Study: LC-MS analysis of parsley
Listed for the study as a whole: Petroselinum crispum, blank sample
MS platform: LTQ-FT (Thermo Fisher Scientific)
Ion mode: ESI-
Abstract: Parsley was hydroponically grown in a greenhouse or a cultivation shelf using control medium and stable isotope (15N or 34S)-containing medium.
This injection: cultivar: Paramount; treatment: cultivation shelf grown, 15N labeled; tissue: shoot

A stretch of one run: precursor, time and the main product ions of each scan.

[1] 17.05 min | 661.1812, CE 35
{"peaks": [[381.1766,26],[411.1785,34],[435.3745,29],[453.2747,51],[471.2851,653],[495.3429,44],[507.1944,27],[513.2568,110],[535.1339,28],[543.0543,53],[567.2576,166],[569.2964,35],[585.2343,438],[587.2522,44],[601.2365,114],[619.3945,123],[629.2750,999],[643.2484,328]]}

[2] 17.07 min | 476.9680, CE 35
{"peaks": [[305.0086,999],[343.0110,510],[372.9017,26],[458.6932,21]]}

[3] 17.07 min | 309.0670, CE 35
{"peaks": [[114.9400,50],[128.9674,89],[132.9136,999],[145.0366,90],[161.0140,69],[175.0415,194],[178.9757,70],[180.9807,83],[213.1744,25],[256.1801,43],[257.1384,801],[275.0337,954],[290.2463,66],[291.1322,587]]}

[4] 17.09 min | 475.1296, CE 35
{"peaks": [[132.9222,999],[241.1561,248],[298.9631,134],[303.3435,126],[309.2096,137],[323.0035,121],[333.2741,82],[340.9477,565],[358.7424,293],[370.7974,424],[385.3038,242],[389.0896,98],[403.2032,656],[429.3258,659],[431.1353,183],[432.8913,224],[455.2653,199],[457.2700,777]]}

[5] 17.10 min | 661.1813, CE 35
{"peaks": [[411.2813,29],[429.3261,30],[453.2415,55],[463.1540,27],[466.9254,26],[471.2302,524],[495.2089,41],[513.3129,149],[549.2839,24],[552.9548,24],[557.0886,37],[567.3204,165],[569.2449,47],[585.3543,401],[601.2552,135],[619.2498,92],[629.3318,999],[643.3347,239]]}

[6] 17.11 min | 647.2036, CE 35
{"peaks": [[265.1668,134],[283.2542,151],[305.1268,80],[379.1715,165],[397.2583,103],[415.2737,192],[471.1688,66],[501.4915,65],[511.2599,85],[512.9145,71],[529.2281,210],[555.2873,58],[569.4902,76],[573.3653,115],[587.3338,724],[605.3036,999],[615.2954,482],[629.2242,61]]}

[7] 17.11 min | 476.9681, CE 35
{"peaks": [[305.0598,999],[343.0370,412],[458.9637,27],[459.6923,24]]}

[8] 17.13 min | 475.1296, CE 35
{"peaks": [[133.0115,999],[259.2382,150],[261.0164,207],[303.0514,288],[324.8486,196],[340.2221,224],[341.2600,239],[347.1504,779],[356.4290,146],[369.3140,275],[371.0637,381],[376.9130,145],[385.2850,378],[395.1532,212],[414.8948,893],[428.9722,789],[438.9849,292],[457.1043,886]]}

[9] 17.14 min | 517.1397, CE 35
{"peaks": [[174.9859,298],[305.0272,552],[318.9531,149],[343.3848,245],[345.2439,199],[361.2300,148],[381.0289,59],[383.0045,999],[389.1505,107],[401.0200,91],[471.4180,93]]}

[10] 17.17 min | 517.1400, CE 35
{"peaks": [[175.1396,266],[294.9482,140],[327.0616,177],[337.0576,407],[341.3989,127],[349.0590,150],[382.3129,528],[383.1132,610],[391.2642,126],[401.0999,639],[419.0039,574],[424.0077,85],[427.2746,105],[432.7701,161],[499.1151,999]]}

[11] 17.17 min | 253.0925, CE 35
{"peaks": [[75.0756,118],[147.9727,470],[165.9233,342],[180.8177,81],[208.2534,605],[236.0495,310],[237.2057,999]]}

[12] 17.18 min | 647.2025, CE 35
{"peaks": [[245.0788,79],[262.9351,73],[265.1361,254],[283.2305,198],[305.0630,121],[379.2035,252],[397.2753,260],[415.3458,292],[471.1611,97],[511.3028,49],[513.2088,137],[555.3247,82],[573.1210,113],[585.6929,68],[587.2430,979],[605.2252,999],[615.2562,880],[629.3629,48]]}

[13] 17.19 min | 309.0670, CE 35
{"peaks": [[114.9647,51],[128.9842,98],[132.9090,910],[145.0148,81],[161.0199,88],[175.0708,146],[178.9547,104],[180.9820,62],[213.2057,35],[215.0744,21],[257.0249,999],[263.0725,28],[274.2542,68],[275.1931,932],[290.1355,55],[291.1283,669]]}

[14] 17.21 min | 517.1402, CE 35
{"peaks": [[175.1756,794],[341.1470,160],[383.0882,999],[401.1359,113],[405.3701,143],[470.9920,69],[473.0698,155],[499.2071,903]]}

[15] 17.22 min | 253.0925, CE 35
{"peaks": [[163.0058,162],[194.1697,160],[208.1805,999],[227.0334,139],[236.1486,396]]}

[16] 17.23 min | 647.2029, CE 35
{"peaks": [[265.2474,125],[283.1365,40],[304.8880,90],[341.0414,40],[379.3545,58],[397.1713,194],[415.3057,297],[471.0438,41],[511.4072,36],[513.0684,95],[515.5264,32],[529.4319,91],[555.1958,86],[587.3516,717],[597.2326,30],[605.3646,999],[615.2258,313],[628.9201,37]]}

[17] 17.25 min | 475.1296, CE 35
{"peaks": [[132.9000,229],[199.7635,120],[259.1079,98],[304.0423,362],[327.7641,112],[341.3223,92],[342.1998,744],[358.2633,230],[370.8776,161],[377.9806,155],[386.0332,389],[388.1269,98],[395.3923,183],[396.1981,119],[414.0897,143],[429.1455,240],[448.8849,105],[458.0009,999]]}

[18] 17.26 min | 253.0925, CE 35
{"peaks": [[97.1223,114],[127.0539,60],[136.8490,159],[166.1893,250],[168.1254,75],[171.1877,93],[208.1332,999],[210.1970,251],[218.1964,140]]}

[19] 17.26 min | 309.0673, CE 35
{"peaks": [[114.9566,72],[129.0468,154],[132.9464,999],[144.9963,102],[160.9042,98],[175.0865,165],[179.0192,95],[180.9794,70],[187.0972,26],[213.1430,73],[214.8337,27],[256.3021,90],[257.1061,855],[275.2713,952],[290.1094,22],[291.1360,714]]}

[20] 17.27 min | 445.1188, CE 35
{"peaks": [[132.9123,91],[175.0391,115],[239.2876,165],[251.2227,111],[269.1295,393],[273.2136,103],[309.1634,962],[311.1097,734],[341.0766,963],[347.0804,999],[363.0966,145],[373.0191,99],[381.1651,369],[399.0580,244],[401.1110,91],[425.7938,343],[426.6916,746],[427.3297,205]]}

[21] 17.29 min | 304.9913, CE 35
{"peaks": [[115.0088,81],[132.9170,999],[244.9698,32]]}

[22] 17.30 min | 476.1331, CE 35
{"peaks": [[133.0860,109],[176.8633,44],[299.0830,157],[304.1211,151],[342.0625,999],[359.3761,441],[372.1698,574],[377.9005,356],[403.2054,38],[414.3085,220],[439.7030,156],[457.9172,980]]}

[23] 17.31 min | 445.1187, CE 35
{"peaks": [[168.9897,168],[174.8578,265],[202.9152,140],[269.0519,327],[273.2241,118],[303.1866,233],[309.1943,999],[311.0195,493],[341.0795,357],[346.7574,476],[348.8827,297],[353.0941,276],[357.2153,239],[361.2639,242],[377.2559,275],[399.4399,180],[411.2012,155],[426.9806,880]]}

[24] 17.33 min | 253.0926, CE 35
{"peaks": [[133.0601,70],[164.8635,35],[166.9510,34],[191.1566,57],[207.0672,999],[235.0058,35]]}

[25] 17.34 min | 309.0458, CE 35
{"peaks": [[115.0248,60],[129.0541,115],[132.9958,969],[144.9581,98],[160.9998,97],[172.9682,20],[174.8975,125],[179.0110,106],[181.0248,69],[213.1979,55],[245.1511,31],[256.2480,98],[257.1255,922],[274.1850,57],[275.1533,999],[290.2448,59],[291.1402,830]]}

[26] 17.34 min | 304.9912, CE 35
{"peaks": [[115.0034,80],[132.9021,999],[245.0541,37]]}

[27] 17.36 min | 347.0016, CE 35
{"peaks": [[115.0211,27],[132.9498,109],[175.0219,999],[191.0560,41],[313.0457,22],[329.0231,23]]}

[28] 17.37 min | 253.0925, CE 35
{"peaks": [[167.0021,87],[190.9603,35],[207.0383,999],[224.9941,43],[235.1561,122]]}

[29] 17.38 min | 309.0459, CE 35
{"peaks": [[115.0027,67],[129.0185,105],[132.9225,948],[145.0798,111],[160.9649,110],[174.9902,120],[178.9952,98],[180.9797,114],[213.0492,37],[214.9153,37],[245.2607,21],[248.9967,22],[256.0686,89],[257.0671,965],[274.0959,102],[275.1394,999],[290.2037,103],[291.1307,787]]}

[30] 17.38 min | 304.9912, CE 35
{"peaks": [[114.8805,80],[133.0154,999],[244.9712,35]]}

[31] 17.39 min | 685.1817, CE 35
{"peaks": [[303.0456,83],[321.1883,69],[343.0668,108],[345.0059,49],[363.0964,60],[521.1594,241],[539.2151,101],[581.2194,170],[625.2897,128],[667.2231,999]]}

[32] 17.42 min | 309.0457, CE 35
{"peaks": [[115.0036,73],[129.0384,127],[132.9448,828],[145.0641,110],[161.0060,85],[175.1086,158],[178.9567,92],[180.8759,94],[199.1319,24],[213.1554,32],[256.0873,90],[257.1337,840],[274.2313,141],[275.1708,999],[290.0954,66],[291.0967,740]]}

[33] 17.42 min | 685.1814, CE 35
{"peaks": [[303.0285,79],[321.0988,41],[343.1360,127],[345.0562,67],[363.0634,50],[437.1958,22],[521.2777,149],[539.1622,49],[551.0965,22],[581.2799,226],[625.2267,117],[667.2335,999]]}

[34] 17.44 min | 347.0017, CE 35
{"peaks": [[114.9486,45],[133.0194,144],[174.9417,999],[191.0627,45]]}

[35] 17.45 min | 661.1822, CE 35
{"peaks": [[317.0686,32],[403.1579,36],[411.1974,58],[435.0290,33],[453.1818,73],[471.2592,661],[495.3051,35],[513.2356,215],[525.3384,27],[549.2643,30],[567.2534,133],[585.3447,533],[601.3704,138],[611.3060,24],[617.4067,21],[619.2394,123],[629.3367,999],[643.2941,186]]}

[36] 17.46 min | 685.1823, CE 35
{"peaks": [[303.0277,53],[321.0823,63],[343.0181,167],[345.1014,62],[362.9882,66],[521.2094,279],[539.3487,73],[581.0937,171],[625.2994,170],[667.2695,999]]}

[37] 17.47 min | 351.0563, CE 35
{"peaks": [[115.0455,27],[175.0308,999],[305.0887,61],[333.1764,33]]}

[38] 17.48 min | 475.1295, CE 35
{"peaks": [[134.0653,416],[285.0649,287],[296.1004,156],[298.6849,71],[302.1281,88],[303.2323,209],[304.1910,506],[342.1636,487],[358.7292,83],[385.7498,411],[402.1380,119],[402.8803,88],[415.9720,125],[432.4039,71],[442.9745,71],[457.7690,999],[459.2719,77]]}

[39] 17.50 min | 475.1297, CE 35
{"peaks": [[132.9673,91],[303.0500,108],[326.9692,145],[333.1199,351],[341.3138,272],[343.1362,199],[343.9630,134],[345.0579,166],[359.0790,381],[371.0990,999],[385.1155,377],[394.9545,202],[413.1425,555],[428.2009,120],[429.0382,180],[431.1791,170],[456.7326,516],[457.8868,132]]}

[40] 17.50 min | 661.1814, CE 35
{"peaks": [[321.1600,28],[393.2277,26],[411.0936,48],[453.3494,31],[471.2791,769],[495.2256,60],[513.3476,237],[525.2505,27],[549.3387,24],[567.3278,187],[569.3762,38],[585.3123,362],[587.4109,24],[601.2881,96],[611.3313,32],[619.2513,138],[629.2736,999],[643.2200,277]]}

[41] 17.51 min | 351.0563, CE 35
{"peaks": [[114.9305,21],[175.0191,999],[305.1469,51],[307.0131,35],[333.2402,37]]}

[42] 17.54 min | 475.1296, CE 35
{"peaks": [[132.8283,707],[259.1172,157],[269.1703,257],[298.9399,530],[303.0201,910],[309.2840,243],[341.2772,274],[346.9644,962],[353.2347,530],[363.3053,224],[371.0970,673],[376.7624,415],[384.9819,534],[391.2473,216],[428.5187,999],[430.8946,147],[442.3440,157],[456.7195,583]]}

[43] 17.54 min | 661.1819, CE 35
{"peaks": [[317.2476,21],[411.2889,44],[435.0197,28],[453.2817,70],[471.1935,709],[495.3095,57],[513.3018,213],[567.2380,97],[585.2739,313],[601.3658,79],[611.2954,51],[619.2520,82],[629.2712,999],[643.2542,243]]}

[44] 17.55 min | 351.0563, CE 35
{"peaks": [[114.9682,29],[174.9380,999],[305.1186,45],[307.1478,64],[333.2713,25]]}

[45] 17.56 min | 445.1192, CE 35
{"peaks": [[133.0259,123],[229.7402,301],[239.0885,112],[269.0774,268],[309.0563,154],[316.8912,171],[319.2000,93],[330.0124,145],[341.3710,455],[347.0273,999],[348.8757,138],[360.9740,116],[381.0066,418],[401.0958,164],[409.2118,234],[411.3103,112],[416.8376,111],[427.2835,434]]}

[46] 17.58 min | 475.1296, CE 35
{"peaks": [[133.0354,659],[174.9904,309],[258.9599,316],[260.8166,156],[295.0268,174],[303.0623,999],[341.1191,493],[343.2261,195],[369.1995,265],[370.9533,584],[391.3685,245],[395.1134,178],[412.9924,438],[429.1145,335],[431.0080,449],[443.1536,435],[455.3825,458],[456.9600,211]]}

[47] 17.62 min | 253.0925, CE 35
{"peaks": [[134.0379,356],[149.9233,618],[164.1407,381],[181.9040,514],[208.1099,999],[209.9372,440],[212.1353,211],[228.1362,298],[236.0429,973]]}

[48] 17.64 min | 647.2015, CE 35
{"peaks": [[247.1403,47],[264.9890,182],[283.3345,72],[305.1050,57],[379.1985,55],[397.2955,103],[415.2525,269],[470.8450,93],[515.1088,36],[529.4190,107],[543.1525,34],[561.3626,49],[573.3026,48],[587.3271,520],[597.1496,50],[605.3470,999],[615.2773,407],[629.2978,48]]}

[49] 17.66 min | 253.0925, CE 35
{"peaks": [[162.0029,137],[168.1657,121],[175.9958,175],[180.1180,54],[182.2160,95],[192.1616,400],[207.0424,296],[208.1954,999],[209.8968,94],[235.8403,75]]}

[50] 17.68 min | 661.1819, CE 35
{"peaks": [[436.3745,39],[454.3218,60],[471.2051,292],[472.2627,296],[496.2958,50],[513.3970,60],[514.2521,126],[567.2101,59],[568.1590,134],[585.3883,130],[586.3687,347],[588.3178,78],[602.2855,127],[620.4750,146],[629.3005,210],[630.2784,999],[643.1656,70],[644.2350,140]]}

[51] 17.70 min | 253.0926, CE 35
{"peaks": [[157.1289,128],[180.0292,94],[208.0528,999],[209.9445,211],[236.2010,520]]}

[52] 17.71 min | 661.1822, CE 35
{"peaks": [[412.1410,60],[430.3812,48],[454.0829,63],[471.3408,257],[472.1773,482],[513.2816,129],[514.3830,132],[567.4291,48],[568.2592,86],[585.2296,170],[586.3272,387],[601.3598,62],[602.5165,46],[620.2858,265],[629.2997,267],[630.3851,999],[643.4169,78],[644.3823,227]]}

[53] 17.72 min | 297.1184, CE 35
{"peaks": [[128.9455,50],[134.9718,28],[222.9346,32],[251.1812,999],[253.1533,21],[279.1577,23]]}

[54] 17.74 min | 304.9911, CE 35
{"peaks": [[114.9888,84],[133.0382,999],[245.0585,44],[259.0291,31],[287.1976,35]]}

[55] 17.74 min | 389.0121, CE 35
{"peaks": [[114.8951,41],[175.0199,999],[341.3557,129],[342.2166,415],[343.1878,457]]}

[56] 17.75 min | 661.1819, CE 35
{"peaks": [[394.2391,49],[453.4146,37],[454.2727,34],[471.2186,224],[472.3495,522],[495.3002,36],[514.3353,117],[567.1277,37],[568.0659,52],[585.3179,164],[586.3668,355],[602.3975,138],[612.3400,53],[620.0319,55],[629.3312,246],[630.2328,999],[643.3048,92],[644.2410,340]]}

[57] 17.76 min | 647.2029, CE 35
{"peaks": [[189.1427,35],[264.9935,127],[283.3193,78],[304.9375,80],[397.2324,157],[415.2777,238],[471.0864,127],[485.1525,33],[494.7551,40],[512.9163,82],[529.3825,36],[555.2651,50],[569.1741,41],[573.4296,142],[587.2310,732],[605.2462,999],[615.2458,457],[629.3328,62]]}

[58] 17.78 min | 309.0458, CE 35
{"peaks": [[114.9579,73],[129.0178,117],[132.9787,999],[160.9803,27],[174.9717,195],[179.0581,43],[181.0035,30],[256.1656,21],[257.0711,223],[275.1411,223],[291.1012,294]]}

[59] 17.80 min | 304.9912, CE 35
{"peaks": [[114.8704,79],[132.9990,999],[245.0039,34],[259.1143,38],[287.1084,30]]}

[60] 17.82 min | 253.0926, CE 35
{"peaks": [[86.9500,25],[176.8585,36],[207.0801,999],[211.1224,22],[235.0020,56]]}
